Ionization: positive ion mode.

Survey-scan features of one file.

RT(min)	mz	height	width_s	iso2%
16.37	660.500	6.7e1	6	-
16.37	486.505	6.5e1	12	-
16.37	291.259	5.5e1	4	-
16.37	728.714	5.1e1	4	-
16.37	404.327	4.1e1	3	-
16.38	610.529	1.1e2	3	-
16.38	712.633	1.1e2	4	-
16.38	881.618	8.9e1	5	-
16.38	605.288	8.4e1	4	-
16.38	458.371	8.0e1	8	-
16.39	635.631	1.8e2	9	-
16.39	501.415	1.6e2	17	-
16.39	583.603	1.5e2	11	-
16.39	613.538	1.3e2	5	-
16.39	658.504	1.2e2	5	-
16.39	682.634	1.1e2	4	-
16.39	380.331	1.1e2	6	-
16.39	456.457	1.1e2	6	-
16.39	625.524	9.0e1	8	-
16.39	432.365	7.1e1	4	-
16.39	417.321	6.1e1	5	-
16.39	703.685	5.9e1	10	-
16.39	143.967	5.2e1	8	-
16.39	387.282	4.1e1	4	-
16.40	459.366	1.4e2	7	-
16.40	419.355	1.1e2	7	-
16.40	611.627	1.1e2	4	-
16.40	597.622	9.1e1	6	-
16.40	469.363	8.9e1	4	-
16.40	420.365	8.9e1	13	-
16.40	667.693	5.5e1	6	-
16.40	545.480	2.0e2	8	-
16.40	449.384	2.0e2	13	-
16.40	612.556	1.9e2	7	-
16.40	452.413	1.9e2	4	-
16.40	437.387	1.8e2	30	-
16.40	367.310	1.2e2	23	-
16.40	469.451	1.1e2	4	-
16.40	472.384	8.3e1	6	-
16.41	670.606	2.1e2	9	-
16.41	664.666	2.0e2	36	-
16.41	503.430	1.9e2	8	-
16.41	487.398	1.6e2	9	-
16.41	837.594	1.5e2	4	-
16.41	678.684	1.5e2	27	-
16.41	513.420	1.3e2	2	-
16.41	555.464	1.2e2	6	-
16.41	669.591	1.1e2	7	-
16.41	443.343	1.0e2	14	-
16.41	726.640	1.0e2	5	-
16.41	554.461	9.6e1	5	-
16.41	612.651	7.2e1	4	-
16.41	273.175	5.9e1	8	-
16.41	341.295	5.4e1	7	-
16.41	384.360	5.0e1	8	-
16.42	455.405	2.1e2	14	-
16.42	598.538	2.0e2	7	-
16.42	631.586	1.8e2	14	-
16.42	476.417	1.8e2	4	-
16.42	559.493	1.8e2	7	-
16.42	453.411	1.7e2	12	-
16.42	425.384	1.6e2	25	-
16.42	515.434	1.5e2	26	-
16.42	484.495	1.5e2	5	-
16.42	459.369	1.5e2	6	-
16.42	698.631	1.4e2	7	-
16.42	377.298	1.3e2	8	-
16.42	434.375	1.2e2	27	-
16.42	692.698	1.1e2	10	-
16.42	702.685	1.0e2	17	-
16.42	457.362	1.0e2	8	-
16.42	553.441	8.1e1	6	-
16.42	625.513	7.9e1	5	-
16.42	403.305	7.7e1	6	-
16.42	442.443	7.7e1	3	-
16.42	795.557	6.1e1	5	-
16.43	656.598	1.9e2	6	-
16.43	479.437	1.8e2	7	-
16.43	435.371	1.7e2	24	-
16.43	668.609	1.4e2	7	-
16.43	486.408	1.2e2	8	-
16.43	710.635	9.1e1	8	-
16.43	412.388	8.4e1	17	-
16.43	429.331	8.4e1	8	-
16.43	802.624	8.0e1	9	-
16.43	102.088	7.9e1	4	-
16.43	626.659	7.2e1	11	-
16.43	369.324	6.6e1	19	-
16.43	416.324	5.4e1	5	-
16.44	527.432	1.4e2	8	-
16.44	611.513	1.1e2	4	-
16.44	666.690	1.0e2	5	-
16.44	718.714	7.8e1	16	-
16.44	691.683	7.1e1	11	-
16.44	383.336	6.2e1	12	-
16.44	413.284	5.0e1	7	-
16.45	654.597	1.6e2	11	-
16.45	793.569	1.5e2	7	-
16.45	629.583	1.1e2	5	-
16.45	616.459	8.1e1	9	-
16.45	395.339	6.9e1	4	-
16.45	418.346	6.1e1	20	-
16.45	717.562	5.8e1	7	-
16.45	689.686	5.7e1	6	-
16.45	217.114	4.1e1	5	-
16.46	543.456	1.7e2	24	-
16.46	401.294	1.5e2	52	-
16.46	540.438	9.8e1	5	-
16.46	427.400	8.4e1	8	-
16.46	444.359	7.1e1	13	-
16.46	686.528	6.8e1	4	-
16.46	336.302	5.0e1	6	-
16.46	472.491	5.0e1	12	-
16.46	483.469	1.5e2	8	-
16.46	433.359	1.1e2	6	-
16.46	583.489	1.1e2	6	-
16.46	419.343	9.4e1	3	-
16.46	714.581	8.5e1	6	-
16.46	765.514	6.6e1	5	-
16.46	102.095	5.9e1	5	-
16.46	313.245	4.8e1	6	-
16.46	356.323	4.6e1	6	-
16.47	672.629	1.7e2	3	-
16.47	690.683	1.4e2	33	-
16.47	597.613	1.3e2	28	-
16.47	354.298	8.1e1	12	-
16.47	758.595	7.6e1	9	-
16.48	491.436	1.8e2	5	-
16.48	749.545	1.5e2	5	-
16.48	488.418	1.5e2	11	-
16.48	663.657	1.2e2	17	-
16.48	597.514	1.2e2	5	-
16.48	704.695	1.1e2	16	-
16.48	611.637	9.1e1	9	-
16.48	442.430	8.5e1	5	-
16.48	458.379	7.5e1	7	-
16.48	687.653	7.4e1	3	-
16.48	660.507	7.1e1	5	-
16.48	349.285	5.6e1	4	-
16.48	543.574	4.5e1	6	-
16.49	619.597	2.0e2	25	-
16.49	615.530	1.9e2	8	-
16.49	635.624	1.8e2	17	-
16.49	583.597	1.5e2	15	-
16.49	667.552	8.7e1	5	-
16.49	716.704	8.7e1	9	-
16.49	284.302	7.3e1	5	-
16.49	349.294	6.0e1	11	-
16.50	490.433	2.1e2	5	-
16.50	545.480	2.0e2	10	-
16.50	623.629	1.7e2	28	-
16.50	705.525	1.5e2	10	-
16.50	514.443	1.5e2	6	-
16.50	647.630	1.4e2	6	-
16.50	712.642	1.3e2	8	-
16.50	555.451	1.1e2	3	-
16.50	363.290	8.0e1	8	-
16.50	653.677	6.5e1	6	-
16.50	404.324	5.3e1	5	-
16.50	922.729	4.4e1	3	-
16.51	658.516	1.6e2	10	-
16.51	672.636	1.5e2	4	-
16.51	702.551	1.5e2	8	-
16.51	637.641	1.4e2	14	-
16.51	705.516	1.4e2	6	-
16.51	599.523	1.3e2	3	-
16.51	661.647	1.2e2	5	-
16.51	696.626	1.2e2	7	-
16.51	666.687	1.1e2	4	-
16.51	665.673	8.8e1	12	-
16.51	354.293	7.7e1	4	-
16.51	587.441	7.2e1	5	-
16.51	716.562	7.0e1	6	-
16.51	273.172	6.0e1	8	-
16.51	925.268	5.3e1	6	-
16.51	291.262	5.2e1	5	-
16.51	569.586	1.9e2	57	-
16.51	655.562	1.1e2	4	-
16.51	395.344	7.2e1	11	-
16.51	352.306	6.2e1	10	-
16.51	721.497	6.1e1	4	-
16.52	555.564	1.8e2	5	-
16.52	573.513	1.7e2	4	-
16.52	470.462	1.4e2	8	-
16.52	726.647	1.2e2	8	-
16.52	675.663	9.2e1	8	-
16.52	365.296	8.3e1	22	-
16.52	691.697	6.4e1	6	-
16.52	485.493	6.2e1	6	-
16.52	370.342	5.1e1	8	-
16.52	924.276	4.7e1	7	-
16.53	477.413	1.8e2	4	-
16.53	661.498	1.7e2	5	-
16.53	512.415	1.5e2	51	-
16.53	335.284	1.2e2	5	-
16.53	554.444	9.1e1	14	-
16.53	675.516	5.7e1	8	-
16.53	217.108	4.2e1	6	-
16.54	533.477	2.1e2	11	-
16.54	491.429	2.0e2	25	-
16.54	557.465	1.8e2	16	-
16.54	497.489	1.5e2	3	-
16.54	599.512	1.5e2	6	-
16.54	426.403	1.1e2	16	-
16.54	611.513	1.1e2	4	-
16.55	542.455	2.0e2	13	-
16.55	454.370	1.9e2	3	-
16.55	453.343	1.8e2	5	-
16.55	497.482	1.7e2	10	-
16.55	664.675	1.6e2	4	-
16.55	617.475	1.6e2	8	-
16.55	513.415	1.3e2	8	-
16.55	673.636	1.1e2	24	-
16.55	357.270	1.1e2	13	-
16.55	513.527	8.7e1	6	-
16.55	432.365	6.0e1	6	-
16.55	679.694	5.8e1	7	-
16.55	785.624	5.2e1	5	-
16.55	926.259	4.4e1	6	-
16.56	448.384	1.4e2	4	-
16.56	661.639	1.1e2	6	-
16.56	381.327	1.1e2	17	-
16.56	146.987	1.1e2	134	-
16.56	653.533	8.4e1	4	-
16.56	417.325	7.6e1	12	-
16.56	500.525	6.2e1	7	-
16.56	689.525	5.5e1	7	-
16.57	498.406	1.5e2	5	-
16.57	712.628	1.2e2	2	-
16.57	582.491	1.2e2	10	-
16.57	727.627	8.6e1	5	-
16.57	371.304	7.3e1	4	-
16.57	489.337	6.7e1	3	-
16.57	217.113	4.5e1	7	-
16.57	511.395	9.4e1	9	-
16.57	355.302	9.1e1	11	-
16.57	405.325	8.2e1	7	-
16.57	409.362	8.0e1	10	-
16.57	528.550	8.0e1	13	-
16.57	486.511	5.1e1	6	-
16.58	667.201	2.0e2	4	-
16.58	668.206	2.0e2	4	-
16.58	652.663	1.7e2	9	-
16.58	459.365	1.5e2	6	-
16.58	669.203	1.5e2	4	-
16.58	671.581	1.4e2	6	-
16.58	439.397	1.4e2	7	-
16.58	555.570	1.4e2	4	-
16.58	670.206	1.3e2	3	-
16.58	651.654	1.2e2	6	-
16.58	540.446	1.2e2	8	-
16.58	624.204	1.1e2	8	-
16.58	421.359	1.0e2	12	-
16.58	638.546	1.0e2	5	-
16.58	639.547	9.1e1	7	-
16.58	639.666	8.1e1	4	-
16.58	625.206	7.3e1	9	-
16.58	742.705	6.9e1	7	-
16.58	747.576	6.8e1	8	-
16.58	406.345	6.7e1	5	-
16.58	703.697	5.7e1	5	-
16.58	760.588	4.6e1	4	-
16.59	688.671	1.4e2	25	-
16.59	614.183	1.0e2	10	-
16.59	433.355	1.0e2	4	-
16.60	470.471	1.3e2	6	-
16.60	675.649	1.2e2	12	-
16.60	583.491	1.1e2	7	-
16.60	541.449	1.1e2	7	-
16.60	669.573	1.1e2	5	-
16.60	345.253	9.3e1	10	-
16.60	584.614	8.3e1	14	-
16.60	368.323	7.8e1	5	-
16.60	442.440	6.9e1	7	-
16.60	365.290	5.8e1	4	-
16.60	416.326	4.6e1	3	-
16.60	291.260	4.4e1	2	-
16.60	761.589	4.1e1	4	-
16.61	503.431	1.8e2	12	-
16.61	638.656	1.8e2	6	-
16.61	476.422	1.8e2	12	-
16.61	589.551	1.7e2	7	-
16.61	477.419	1.7e2	7	-
16.61	498.399	1.3e2	3	-
16.61	569.592	1.3e2	6	-
16.61	380.325	1.1e2	21	-
16.61	429.329	8.3e1	4	-
16.61	553.423	7.2e1	4	-
16.61	790.603	7.0e1	8	-
16.61	667.703	4.7e1	4	-
16.62	561.514	2.0e2	10	-
16.62	640.579	1.8e2	4	-
16.62	597.498	1.2e2	12	-
16.62	553.452	9.0e1	5	-
16.62	837.629	5.1e1	3	-
16.62	526.440	2.1e2	3	-
16.62	396.345	1.8e2	16	-
16.62	613.530	1.8e2	10	-
16.62	678.683	1.4e2	6	-
16.62	513.519	1.2e2	4	-
16.62	675.661	1.0e2	6	-
16.62	426.408	1.0e2	5	-
16.62	624.538	9.8e1	5	-
16.62	420.366	9.3e1	9	-
16.62	714.680	8.6e1	3	-
16.62	703.544	6.6e1	6	-
16.62	428.422	6.3e1	15	-
16.63	486.402	1.4e2	18	-
16.63	555.452	1.2e2	5	-
16.63	702.679	1.1e2	4	-
16.63	354.295	8.1e1	10	-
16.64	436.393	2.1e2	61	-
16.64	672.637	1.9e2	4	-
16.64	609.614	1.9e2	9	-
16.64	655.567	1.1e2	5	-
16.64	499.508	8.0e1	3	-
16.65	497.482	1.6e2	8	-
16.65	603.567	1.5e2	5	-
16.65	555.562	1.3e2	3	-
16.65	355.309	7.9e1	4	-
16.65	427.403	7.6e1	8	-
16.65	113.135	5.6e1	3	-
16.66	167.039	2.0e2	4	-
16.66	619.601	1.8e2	8	-
16.66	674.649	1.8e2	5	-
16.66	617.582	1.5e2	14	-
16.66	422.367	1.4e2	4	-
16.66	261.154	1.4e2	4	-
16.66	429.250	1.2e2	3	-
16.66	412.390	9.3e1	12	-
16.66	539.434	8.8e1	4	-
16.66	619.446	7.9e1	5	-
16.66	691.701	6.5e1	8	-
16.66	404.323	6.1e1	9	-
16.67	379.309	2.0e2	40	-
16.67	451.401	2.0e2	33	-
16.67	584.521	2.0e2	4	-
16.67	516.449	1.7e2	8	-
16.67	487.394	1.7e2	12	-
16.67	654.592	1.4e2	6	-
16.67	712.639	1.4e2	6	-
16.67	677.675	1.0e2	20	-
16.67	419.346	9.3e1	4	-
16.67	499.517	7.1e1	4	-
16.67	150.033	6.9e1	3	-
16.67	718.719	6.3e1	3	-
16.68	531.461	1.9e2	4	-
16.68	445.336	1.9e2	31	-
16.68	463.401	1.9e2	22	-
16.68	526.432	1.5e2	5	-
16.68	599.518	1.5e2	4	-
16.68	611.627	1.1e2	14	-
16.68	397.353	8.5e1	4	-
16.68	395.340	8.5e1	6	-
16.68	402.305	6.2e1	6	-
16.68	378.311	5.0e1	3	-
16.68	497.381	5.0e1	3	-
16.68	517.447	2.0e2	30	-
16.68	672.629	1.9e2	5	-
16.68	684.609	1.9e2	12	-
16.68	407.346	8.1e1	8	-
16.68	291.258	4.7e1	3	-
16.69	438.401	2.0e2	7	-
16.69	460.381	1.2e2	13	-
16.69	661.632	1.2e2	4	-
16.69	596.496	1.2e2	6	-
16.69	500.516	9.4e1	10	-
16.69	514.536	7.7e1	8	-
16.69	731.564	5.8e1	8	-
16.69	715.688	4.6e1	6	-
16.70	670.607	1.9e2	4	-
16.70	441.367	1.7e2	3	-
16.70	394.334	1.6e2	7	-
16.70	408.366	1.2e2	10	-
16.70	446.364	1.1e2	8	-
16.70	710.636	1.0e2	5	-
16.70	625.641	9.6e1	6	-
16.70	433.361	9.6e1	5	-
16.70	472.392	9.6e1	26	-
16.70	409.357	8.5e1	10	-
16.70	689.661	7.9e1	5	-
16.70	758.606	5.7e1	6	-
16.70	731.581	4.5e1	5	-
16.71	598.526	1.8e2	8	-
16.71	666.688	1.2e2	8	-
16.71	610.517	1.2e2	4	-
16.71	460.387	1.2e2	9	-
16.71	456.448	1.1e2	6	-
16.71	665.679	1.0e2	8	-
16.71	625.651	9.1e1	4	-
16.71	725.640	5.9e1	8	-
16.72	598.535	1.9e2	12	-
16.72	658.515	1.4e2	4	-
16.72	555.569	1.2e2	7	-
16.72	471.373	1.1e2	15	-
16.72	639.665	9.0e1	4	-
16.72	687.656	8.4e1	12	-
16.72	390.309	5.4e1	5	-
16.73	498.406	1.5e2	7	-
16.73	692.697	1.1e2	8	-
